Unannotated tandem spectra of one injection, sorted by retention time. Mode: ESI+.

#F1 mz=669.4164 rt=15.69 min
mz_values <- c(611.374, 651.545, 652.316, 609.376, 650.777, 579.304, 640.393, 607.312, 632.979, 469.440, 633.692, 485.555, 339.674, 603.182, 199.121, 606.624, 660.213, 584.747, 641.309, 580.583, 484.304, 323.304)
intensity_values <- c(100, 40, 15, 15, 13, 9, 9, 8, 7, 7, 7, 7, 6, 6, 6, 6, 5, 5, 5, 5, 4, 4)

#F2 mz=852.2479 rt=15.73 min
mz_values <- c(817.210, 355.081, 816.325, 357.022, 356.106, 371.048, 505.144, 447.063, 503.141, 281.019, 429.150, 431.078, 445.155, 579.189, 504.137, 340.966, 373.127, 430.051, 372.120, 446.055, 342.986, 697.679)
intensity_values <- c(100, 32, 22, 21, 19, 14, 11, 10, 10, 10, 8, 8, 7, 7, 7, 7, 6, 5, 5, 5, 5, 4)

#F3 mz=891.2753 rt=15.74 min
mz_values <- c(831.544, 697.533, 770.711, 830.544, 698.630, 771.572, 873.690, 855.479, 832.708, 872.809, 833.675, 806.103, 796.535, 772.471, 634.194, 841.590, 853.540, 881.665, 679.957, 788.358, 861.129, 795.485)
intensity_values <- c(100, 98, 57, 50, 48, 43, 31, 28, 25, 21, 16, 15, 14, 13, 12, 11, 11, 11, 11, 9, 9, 9)

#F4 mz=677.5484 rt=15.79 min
mz_values <- c(184.073, 185.077, 186.078, 124.999, 167.944, 391.846, 380.171, 316.762, 371.249, 113.018, 294.285, 107.072, 623.532)
intensity_values <- c(100, 24, 15, 3, 1, 1, 1, 1, 1, 1, 1, 1, 1)

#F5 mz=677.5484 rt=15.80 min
mz_values <- c(184.039, 185.004, 186.025, 659.665, 658.554, 617.439)
intensity_values <- c(100, 27, 8, 7, 7, 1)

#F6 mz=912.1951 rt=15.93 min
mz_values <- c(643.468, 343.195, 283.018, 146.982, 767.457, 906.793, 184.073, 644.467, 836.829, 327.291, 278.920, 652.007, 365.988, 729.544, 565.086, 160.135, 267.723, 99.064)
intensity_values <- c(100, 56, 43, 42, 28, 28, 28, 26, 25, 24, 23, 22, 22, 22, 21, 20, 20, 20)

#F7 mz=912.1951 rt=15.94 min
mz_values <- c(877.012, 826.525, 827.609, 771.086, 853.639, 787.199, 851.717, 852.549, 894.544, 854.545, 868.039, 875.637, 859.351, 579.238, 845.169, 829.732, 809.509, 893.468, 651.696, 808.390, 283.129, 255.242)
intensity_values <- c(100, 65, 57, 25, 23, 22, 17, 15, 14, 13, 11, 11, 9, 8, 7, 7, 7, 6, 6, 5, 5, 5)

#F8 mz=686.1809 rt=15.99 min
mz_values <- c(355.070, 281.051, 223.064, 299.062, 429.088, 341.018, 225.043, 266.999, 285.009, 207.032, 359.028, 297.082, 371.101, 149.045, 209.011)
intensity_values <- c(100, 68, 58, 29, 18, 16, 15, 13, 13, 11, 7, 6, 4, 2, 2)

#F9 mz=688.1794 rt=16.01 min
mz_values <- c(357.067, 355.070, 223.064, 281.051, 356.070, 283.048, 299.061, 282.051, 184.073, 225.058, 224.064, 301.059, 431.086, 266.999, 343.015, 300.062, 285.009, 207.033, 341.018, 429.088, 361.026, 268.996)
intensity_values <- c(100, 84, 82, 73, 45, 44, 32, 30, 30, 27, 24, 20, 20, 16, 13, 13, 13, 12, 12, 10, 9, 8)

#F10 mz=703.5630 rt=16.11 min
mz_values <- c(184.103, 184.997, 684.622, 685.601, 186.007)
intensity_values <- c(100, 20, 13, 4, 3)

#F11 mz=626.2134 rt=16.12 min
mz_values <- c(355.069, 237.079, 223.064, 281.051, 299.062, 341.020, 285.009, 266.998, 283.264, 290.173, 405.462, 277.988, 429.260, 283.698, 458.543, 230.901, 104.050)
intensity_values <- c(100, 87, 37, 36, 16, 16, 15, 15, 8, 7, 7, 6, 5, 5, 5, 5, 5)

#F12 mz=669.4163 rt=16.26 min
mz_values <- c(611.351, 612.268, 610.671, 651.481, 585.079, 652.438, 639.133, 653.420, 609.145, 544.547, 564.236, 587.138, 640.994, 311.331, 545.656, 550.132, 570.966, 580.103, 615.669, 589.256, 625.644, 525.367)
intensity_values <- c(100, 15, 7, 6, 4, 3, 3, 3, 3, 2, 2, 2, 2, 2, 1, 1, 1, 1, 1, 1, 1, 1)

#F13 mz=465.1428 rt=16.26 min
mz_values <- c(344.015, 343.014, 362.025, 342.018, 432.085, 149.044, 361.026, 341.009, 360.026, 150.044, 394.102, 243.245, 294.919, 277.008, 220.856, 355.271, 151.039, 148.191, 319.805)
intensity_values <- c(100, 43, 42, 20, 18, 15, 15, 9, 9, 8, 7, 7, 7, 6, 6, 6, 6, 5, 5)

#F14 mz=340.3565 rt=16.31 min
mz_values <- c(340.357, 324.987, 326.965)
intensity_values <- c(100, 6, 1)

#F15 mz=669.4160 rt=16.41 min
mz_values <- c(611.317, 620.201, 651.637, 612.259, 237.105, 639.367, 606.150, 613.281, 583.997, 608.643, 660.624, 402.235, 593.696, 238.144, 292.135, 269.211, 623.297, 629.817, 594.300, 555.406, 500.279, 551.083)
intensity_values <- c(100, 21, 21, 6, 6, 5, 4, 4, 4, 4, 4, 3, 3, 3, 3, 3, 3, 2, 2, 2, 2, 2)

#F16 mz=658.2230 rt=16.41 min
mz_values <- c(237.079, 239.076, 238.080, 163.060, 311.098, 313.095, 312.099, 165.057, 281.051, 283.048, 164.060)
intensity_values <- c(100, 44, 33, 8, 6, 5, 3, 2, 1, 1, 1)

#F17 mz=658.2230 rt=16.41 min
mz_values <- c(609.209, 608.545, 237.082, 239.064, 238.083, 607.384, 311.149, 313.117, 373.131, 447.139)
intensity_values <- c(100, 27, 10, 5, 4, 2, 1, 1, 1, 1)

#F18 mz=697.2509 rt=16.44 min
mz_values <- c(638.572, 679.545, 516.656, 678.876, 680.588, 534.482, 639.485, 655.520, 309.258, 597.926, 651.119, 615.953, 656.671, 554.675, 657.495, 661.160, 635.806, 682.191, 654.725, 637.566, 636.891, 251.183)
intensity_values <- c(100, 47, 35, 19, 15, 11, 11, 10, 9, 8, 8, 8, 8, 6, 6, 6, 6, 6, 5, 5, 5, 5)

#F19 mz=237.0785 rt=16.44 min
mz_values <- c(237.076, 104.101, 219.228, 207.108, 218.185, 105.000, 201.255, 223.010, 123.033, 174.067, 179.084, 125.073, 211.095, 196.027, 208.103, 191.226)
intensity_values <- c(100, 27, 16, 13, 11, 10, 8, 7, 5, 5, 4, 3, 3, 3, 2, 1)

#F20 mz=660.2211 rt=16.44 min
mz_values <- c(239.076, 237.079, 238.080, 240.077, 241.072, 163.060, 313.094, 165.057, 512.887, 605.255, 315.095, 311.098, 589.617, 610.453, 344.312, 578.978, 186.015, 190.038, 250.818, 325.063, 201.925, 271.281)
intensity_values <- c(100, 93, 52, 18, 10, 9, 6, 4, 3, 3, 3, 3, 3, 2, 2, 2, 2, 2, 2, 2, 2, 2)

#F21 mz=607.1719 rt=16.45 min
mz_values <- c(163.060, 237.079, 281.051, 311.098, 149.045, 299.062, 225.043, 181.071, 221.084, 207.032, 341.018, 147.066, 223.027, 355.070, 385.117, 297.046, 133.050, 241.038, 415.037, 359.028, 239.095, 326.966)
intensity_values <- c(100, 57, 35, 24, 15, 15, 14, 12, 10, 10, 8, 6, 4, 4, 4, 4, 4, 3, 3, 3, 2, 1)

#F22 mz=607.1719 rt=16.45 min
mz_values <- c(237.052, 163.081, 385.128, 311.092, 133.068, 149.023, 181.052, 207.109, 281.039, 429.062, 355.025, 503.086, 223.030, 384.155, 551.360, 295.104, 225.058, 221.053)
intensity_values <- c(100, 80, 79, 79, 8, 5, 5, 5, 5, 4, 3, 3, 2, 2, 1, 1, 1, 1)

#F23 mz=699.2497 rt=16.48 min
mz_values <- c(640.583, 681.588, 557.413, 639.531, 311.237, 682.459, 575.714, 511.786, 573.341, 611.128, 636.380, 617.526, 222.227, 431.329, 670.866, 583.132, 517.286, 685.286, 341.317, 555.087, 443.360, 425.301)
intensity_values <- c(100, 21, 12, 11, 10, 10, 9, 8, 7, 7, 5, 5, 5, 4, 4, 4, 4, 3, 3, 3, 3, 3)

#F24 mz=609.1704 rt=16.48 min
mz_values <- c(163.060, 237.079, 165.057, 281.051, 239.076, 283.048, 149.045, 164.060, 311.098, 238.079, 313.095, 181.071, 225.043, 282.051, 299.063, 221.084, 312.099, 147.065, 207.032, 227.039, 301.059, 343.015)
intensity_values <- c(100, 41, 20, 20, 16, 14, 13, 11, 11, 10, 10, 9, 9, 8, 8, 7, 7, 7, 6, 6, 5, 5)

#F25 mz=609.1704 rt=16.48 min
mz_values <- c(237.083, 163.029, 387.124, 311.078, 313.101, 239.044, 385.106, 312.095, 238.088, 386.155, 165.038, 164.048, 133.120, 181.041, 207.123, 149.033, 431.197, 505.220, 223.002, 283.118, 280.991, 209.053)
intensity_values <- c(100, 99, 73, 58, 56, 48, 43, 36, 36, 34, 24, 22, 7, 7, 6, 5, 4, 4, 3, 3, 3, 3)

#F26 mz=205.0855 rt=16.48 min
mz_values <- c(191.001, 205.088, 164.921, 110.995, 189.020, 101.025)
intensity_values <- c(100, 20, 17, 8, 7, 6)

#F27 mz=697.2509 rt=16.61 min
mz_values <- c(638.535, 608.996, 679.644, 680.576, 534.997, 679.017, 637.366, 522.287, 615.113, 639.527, 516.602, 572.516, 474.960, 661.397, 281.170, 673.438, 611.990, 570.753, 651.008, 425.217, 668.218, 666.946)
intensity_values <- c(100, 35, 33, 27, 16, 15, 15, 14, 13, 11, 9, 9, 8, 8, 7, 7, 6, 6, 6, 6, 5, 5)

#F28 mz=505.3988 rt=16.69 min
mz_values <- c(505.394, 496.884, 487.355, 445.234, 488.322, 433.528, 447.145, 417.238, 329.289, 281.226, 420.090, 267.196, 486.487, 497.604, 461.174, 385.048, 423.247, 383.233, 469.491, 464.017, 283.132, 282.280)
intensity_values <- c(100, 99, 37, 27, 26, 13, 10, 10, 9, 9, 8, 8, 8, 8, 7, 6, 6, 5, 5, 5, 5, 5)

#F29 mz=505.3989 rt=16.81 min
mz_values <- c(412.783, 105.145, 421.686, 487.004)
intensity_values <- c(100, 98, 94, 89)

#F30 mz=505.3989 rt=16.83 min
mz_values <- c(497.088, 487.368, 488.343, 469.446, 447.532, 433.379, 445.508, 364.398, 444.368, 496.323, 463.954, 451.403, 174.138, 283.064, 489.092, 249.299, 329.320, 405.826, 403.820, 213.116, 393.456, 420.280)
intensity_values <- c(100, 36, 20, 14, 12, 10, 9, 9, 7, 6, 6, 6, 5, 5, 5, 5, 4, 4, 4, 4, 4, 4)

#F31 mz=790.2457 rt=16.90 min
mz_values <- c(184.073, 355.069, 237.079, 341.017, 281.050, 444.218, 668.433, 731.421, 285.012, 299.060, 506.494, 488.479, 149.045, 266.999, 223.064, 275.013, 124.998, 157.022, 512.166, 354.337, 630.410, 537.701)
intensity_values <- c(100, 26, 22, 18, 11, 10, 9, 9, 8, 6, 6, 6, 6, 5, 4, 3, 3, 3, 3, 3, 3, 3)

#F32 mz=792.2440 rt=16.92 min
mz_values <- c(184.038, 743.239, 505.097, 757.208, 503.167, 431.055, 504.132, 742.256, 429.112, 447.206, 430.191, 281.077, 355.066, 373.154, 732.559, 521.296, 371.099, 445.112, 357.097, 356.019, 283.128, 372.163)
intensity_values <- c(100, 16, 15, 8, 6, 5, 5, 4, 3, 3, 3, 3, 2, 2, 2, 2, 2, 2, 2, 1, 1, 1)

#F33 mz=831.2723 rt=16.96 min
mz_values <- c(184.073, 250.252, 652.470, 528.474, 185.077, 232.013, 373.133, 648.236, 170.865, 608.838, 223.992, 657.083, 586.882, 458.301, 726.087, 139.907, 454.869, 682.448, 147.852, 796.102)
intensity_values <- c(100, 15, 13, 12, 7, 4, 4, 4, 4, 4, 4, 4, 3, 3, 3, 3, 3, 3, 3, 3)

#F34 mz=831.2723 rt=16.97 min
mz_values <- c(711.509, 771.482, 184.029, 770.782, 250.252, 506.562, 576.289, 772.478, 712.580, 668.618, 647.575, 813.845, 476.494, 489.434, 646.529, 490.525, 709.360, 795.599, 669.582, 664.275, 713.547, 507.586)
intensity_values <- c(100, 35, 31, 24, 23, 21, 12, 9, 7, 7, 6, 6, 6, 4, 4, 4, 4, 4, 3, 3, 3, 3)

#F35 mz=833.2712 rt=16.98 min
mz_values <- c(712.509, 713.622, 184.213, 773.726, 711.508, 794.786, 583.367, 591.382, 801.334, 692.817, 743.630, 611.550, 553.027, 815.714, 345.114, 356.026, 491.479, 745.076, 587.520, 506.434, 769.476, 823.699)
intensity_values <- c(100, 67, 36, 31, 29, 26, 24, 17, 15, 15, 14, 12, 11, 11, 10, 10, 9, 9, 8, 8, 8, 8)

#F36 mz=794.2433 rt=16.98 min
mz_values <- c(745.135, 184.030, 759.137, 505.074, 507.101, 431.013, 744.272, 506.073, 433.105, 432.040, 373.117, 357.140, 447.057, 449.111, 281.080, 283.071, 735.516, 504.146, 429.185, 521.134, 375.164, 522.216)
intensity_values <- c(100, 44, 41, 39, 33, 22, 22, 17, 13, 12, 12, 11, 10, 10, 8, 8, 8, 7, 7, 7, 6, 6)

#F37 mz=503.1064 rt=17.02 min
mz_values <- c(281.051, 149.045, 299.062, 415.036, 147.065, 326.966, 344.976, 341.018, 221.084, 359.029, 167.055, 239.095, 264.268, 324.987, 207.031, 225.044, 399.014)
intensity_values <- c(100, 66, 43, 42, 39, 30, 24, 24, 22, 9, 5, 4, 2, 1, 1, 1, 1)

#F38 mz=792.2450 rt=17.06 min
mz_values <- c(184.073, 237.079, 355.072, 357.063, 341.015, 770.782, 668.951, 531.652, 333.908, 403.080, 187.785, 290.812, 183.830, 639.725, 190.794)
intensity_values <- c(100, 15, 11, 10, 9, 8, 7, 7, 7, 7, 6, 6, 6, 5, 5)

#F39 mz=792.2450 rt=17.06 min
mz_values <- c(743.131, 505.064, 757.228, 431.176, 503.078, 504.131, 429.178, 280.982, 357.158, 742.014, 521.186, 373.094, 447.086, 355.178, 430.219, 371.163, 445.062, 283.077, 184.143, 282.064, 372.155, 356.163)
intensity_values <- c(100, 45, 37, 20, 18, 18, 17, 14, 12, 12, 12, 12, 11, 9, 9, 8, 7, 7, 6, 6, 5, 5)

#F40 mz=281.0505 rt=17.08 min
mz_values <- c(263.287, 207.106, 245.267, 206.094, 264.241, 151.065, 205.158, 246.222, 165.155, 223.133, 179.138, 224.088, 266.922, 138.180, 253.118, 211.239, 234.194, 265.198, 123.095, 182.222, 105.079, 183.179)
intensity_values <- c(100, 41, 30, 29, 24, 14, 14, 11, 7, 5, 4, 4, 3, 3, 3, 3, 3, 3, 3, 2, 2, 2)

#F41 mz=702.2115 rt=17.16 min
mz_values <- c(184.077, 595.168, 667.231, 684.714, 651.228, 579.149, 666.342, 685.603, 503.365, 683.608, 185.024, 562.952, 475.087, 643.280, 600.598, 429.192, 478.065, 593.642, 595.938, 523.181, 577.393, 574.692)
intensity_values <- c(100, 91, 47, 31, 14, 12, 11, 10, 10, 8, 7, 6, 5, 3, 3, 2, 2, 2, 2, 2, 2, 2)

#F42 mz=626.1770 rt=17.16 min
mz_values <- c(400.984, 237.079, 149.045, 418.995, 163.060, 147.065, 221.084, 416.979, 371.064, 326.966, 489.053, 281.051, 505.051, 355.070, 415.038, 297.046, 593.125, 344.977, 431.033, 285.009, 266.996, 299.058)
intensity_values <- c(100, 32, 21, 19, 16, 11, 11, 8, 8, 6, 6, 5, 5, 5, 4, 4, 4, 4, 3, 3, 3, 2)

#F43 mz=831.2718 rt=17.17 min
mz_values <- c(184.073, 647.492, 146.982, 646.490, 185.077, 648.492, 771.487, 625.516, 125.000, 222.014, 645.477, 358.004, 109.101, 384.118, 465.244, 569.823, 98.038, 366.169, 334.762, 127.097, 412.734)
intensity_values <- c(100, 27, 19, 8, 5, 5, 4, 3, 3, 2, 2, 1, 1, 1, 1, 1, 1, 1, 1, 1, 1)

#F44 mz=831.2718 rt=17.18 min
mz_values <- c(771.541, 772.610, 184.066, 770.561, 647.592, 646.576, 802.805, 804.602, 576.304, 803.674, 648.612, 645.511, 812.912, 476.366, 185.020, 778.734)
intensity_values <- c(100, 21, 16, 16, 15, 3, 3, 3, 3, 3, 2, 2, 1, 1, 1, 1)

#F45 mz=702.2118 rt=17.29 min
mz_values <- c(184.093, 595.101, 685.533, 684.503, 667.082, 683.618, 503.405, 651.085, 642.614, 579.035, 594.251, 185.165, 643.549, 518.527, 672.484, 519.667, 609.476, 494.725, 582.255, 660.656, 502.603, 563.003)
intensity_values <- c(100, 34, 20, 17, 14, 11, 8, 8, 6, 5, 5, 4, 3, 3, 3, 3, 2, 2, 2, 2, 2, 2)

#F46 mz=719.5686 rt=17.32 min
mz_values <- c(184.046, 595.496, 701.573, 573.582)
intensity_values <- c(100, 41, 19, 1)

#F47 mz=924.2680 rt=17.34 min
mz_values <- c(355.070, 341.017, 281.051, 266.999, 359.029, 285.009, 299.061, 621.484, 149.045, 223.063, 225.042, 429.087, 221.084, 207.032, 146.982, 147.065, 745.477, 371.100, 599.505, 415.037, 804.554, 326.968)
intensity_values <- c(100, 58, 36, 29, 26, 22, 14, 13, 12, 11, 11, 10, 8, 7, 7, 7, 5, 5, 4, 4, 3, 2)

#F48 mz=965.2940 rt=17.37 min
mz_values <- c(880.660, 804.663, 805.643, 778.553, 802.604, 905.487, 829.610, 803.449, 947.640, 828.544, 806.645, 879.640, 780.602, 906.880, 779.610, 907.680, 882.608, 915.517, 755.328, 902.434, 921.849, 934.752)
intensity_values <- c(100, 67, 63, 61, 36, 35, 30, 28, 28, 27, 25, 24, 19, 18, 17, 16, 15, 15, 15, 15, 14, 14)

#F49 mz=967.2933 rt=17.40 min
mz_values <- c(778.554, 805.687, 804.669, 779.600, 948.721, 881.628, 909.467, 820.255, 791.542, 907.647, 932.001, 939.429, 762.935, 864.621, 916.490, 780.463, 950.693, 745.668, 846.690, 901.828, 930.549, 882.682)
intensity_values <- c(100, 49, 43, 42, 16, 14, 13, 11, 8, 8, 7, 6, 6, 6, 6, 6, 5, 5, 5, 5, 5, 4)

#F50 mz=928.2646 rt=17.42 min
mz_values <- c(357.068, 355.072, 356.072, 343.015, 358.073, 361.030, 227.919, 281.050, 341.017, 881.980, 715.139, 847.623, 380.660, 766.241, 828.631, 853.104, 140.138, 483.010, 154.870, 460.954, 272.194, 321.962)
intensity_values <- c(100, 70, 59, 52, 42, 42, 39, 39, 38, 35, 35, 34, 33, 33, 33, 32, 31, 31, 30, 30, 30, 30)

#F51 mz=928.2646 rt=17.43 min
mz_values <- c(893.118, 431.056, 357.079, 432.076, 429.095, 430.076, 433.146, 355.141, 447.102, 356.056, 373.074, 891.843, 342.967, 358.036, 374.048, 505.013, 372.127, 448.180, 341.034, 371.127, 345.130, 359.106)
intensity_values <- c(100, 28, 19, 17, 14, 13, 12, 11, 9, 9, 8, 8, 7, 6, 5, 5, 5, 4, 4, 4, 4, 3)

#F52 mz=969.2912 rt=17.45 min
mz_values <- c(804.730, 884.629, 883.606, 806.728, 790.479, 805.813, 778.589, 909.676, 779.602, 828.739, 865.582, 951.761, 688.374, 829.520, 780.740, 939.216, 791.722, 604.468, 918.534, 867.469, 502.424, 886.575)
intensity_values <- c(100, 74, 62, 56, 44, 38, 37, 33, 33, 31, 27, 27, 26, 23, 21, 18, 18, 17, 16, 15, 15, 15)

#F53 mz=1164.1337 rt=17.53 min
mz_values <- c(1130.102, 1114.202, 1058.138, 1100.219, 1026.109, 1042.145, 1148.095, 1129.046, 1106.680, 1012.215, 1057.172, 1116.114, 1131.586, 1113.033, 1039.689, 1099.441, 1025.059, 1062.537, 1041.043, 952.091, 1107.645, 1079.803)
intensity_values <- c(100, 80, 68, 37, 34, 30, 20, 13, 12, 8, 8, 7, 6, 6, 5, 5, 5, 4, 4, 4, 3, 3)

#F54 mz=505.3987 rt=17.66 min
mz_values <- c(446.232, 149.046, 147.064, 363.695, 423.202, 417.041, 427.885, 210.897, 244.266, 473.734, 343.020, 351.202, 151.100, 207.030, 97.130)
intensity_values <- c(100, 88, 86, 78, 72, 71, 68, 66, 62, 62, 60, 59, 59, 58, 57)

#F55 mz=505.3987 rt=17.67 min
mz_values <- c(496.852, 487.369, 497.518, 445.373, 283.080, 417.095, 488.488, 282.204, 281.056, 446.354, 499.956, 477.371, 449.421, 423.119, 475.227, 447.380, 491.996, 462.279, 419.329, 347.716, 273.819, 401.030)
intensity_values <- c(100, 86, 37, 22, 20, 16, 14, 13, 12, 12, 11, 10, 9, 8, 8, 8, 7, 6, 6, 6, 6, 6)

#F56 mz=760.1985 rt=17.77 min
mz_values <- c(355.070, 281.051, 223.064, 299.062, 266.999, 285.010, 356.070, 341.018, 225.043, 429.089, 207.033, 282.052, 359.029, 371.101, 184.074, 297.083, 224.064, 300.062, 342.018, 149.045, 430.090, 286.010)
intensity_values <- c(100, 58, 47, 24, 20, 20, 20, 20, 14, 11, 10, 8, 8, 6, 5, 4, 4, 4, 4, 4, 3, 3)

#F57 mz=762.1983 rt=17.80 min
mz_values <- c(355.070, 281.051, 223.064, 356.071, 357.067, 282.051, 299.061, 285.009, 283.048, 266.999, 341.017, 225.045, 224.063, 184.073, 300.062, 207.032, 343.015, 301.059, 286.009, 267.999, 342.017, 431.086)
intensity_values <- c(100, 80, 68, 61, 60, 27, 24, 24, 24, 22, 22, 20, 18, 16, 14, 12, 11, 10, 10, 10, 9, 9)

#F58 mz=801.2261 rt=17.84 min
mz_values <- c(741.551, 184.034, 742.566, 740.612, 617.545, 616.609, 782.753, 618.589, 783.724, 743.585, 503.408, 682.573, 659.671, 713.284, 519.347, 757.413, 444.279, 562.510, 758.677, 185.059, 660.539, 785.177)
intensity_values <- c(100, 88, 85, 20, 14, 9, 8, 8, 7, 5, 5, 4, 4, 4, 4, 4, 3, 3, 3, 2, 2, 2)

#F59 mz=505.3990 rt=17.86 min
mz_values <- c(496.965, 487.478, 446.948, 486.789, 445.292, 417.041, 469.295, 419.892, 433.466, 281.000, 420.885, 449.541, 283.132, 311.158, 442.280, 299.013, 221.136, 461.313, 205.084, 448.407, 379.061, 371.138)
intensity_values <- c(100, 55, 17, 16, 15, 15, 15, 13, 12, 10, 9, 7, 7, 6, 6, 6, 5, 5, 5, 5, 4, 4)

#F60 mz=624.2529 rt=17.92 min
mz_values <- c(533.148, 237.096, 532.529, 519.111, 371.095, 279.108, 311.109, 533.773, 223.081, 355.024)
intensity_values <- c(100, 23, 11, 5, 4, 3, 3, 2, 1, 1)

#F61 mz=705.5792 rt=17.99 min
mz_values <- c(184.049, 184.993, 686.617, 687.610, 186.033)
intensity_values <- c(100, 20, 14, 4, 3)

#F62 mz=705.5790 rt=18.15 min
mz_values <- c(184.057, 184.966, 686.554, 687.545, 185.981)
intensity_values <- c(100, 20, 13, 3, 2)

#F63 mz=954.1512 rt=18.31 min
mz_values <- c(728.922, 594.936, 149.045, 654.904, 460.951, 534.970, 400.985, 147.066, 221.084, 281.051, 668.956, 742.974, 326.966, 341.018, 344.976, 640.851, 299.062, 712.891, 225.043, 608.988, 418.996, 207.032)
intensity_values <- c(100, 56, 54, 47, 40, 39, 35, 32, 27, 23, 20, 18, 17, 13, 11, 11, 9, 8, 8, 7, 6, 6)

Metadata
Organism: Homo sapiens
Extract: modified Folch chloroform/methanol
Material: plasma
Method: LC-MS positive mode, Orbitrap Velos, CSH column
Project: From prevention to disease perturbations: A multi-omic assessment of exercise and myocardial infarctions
